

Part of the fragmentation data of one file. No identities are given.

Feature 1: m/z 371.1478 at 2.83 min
371.1478 ; intensité 100.0

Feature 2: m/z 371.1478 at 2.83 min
103.0542 ; intensité 11.1
105.0339 ; intensité 6.0
106.0413 ; intensité 4.7
107.0488 ; intensité 19.8
108.0565 ; intensité 9.5
131.0488 ; intensité 19.0
135.0437 ; intensité 33.9
135.0551 ; intensité 5.8
136.0519 ; intensité 5.5
151.0750 ; intensité 100.0
151.0837 ; intensité 23.6
151.0903 ; intensité 24.5
151.1016 ; intensité 4.8
161.0596 ; intensité 17.7
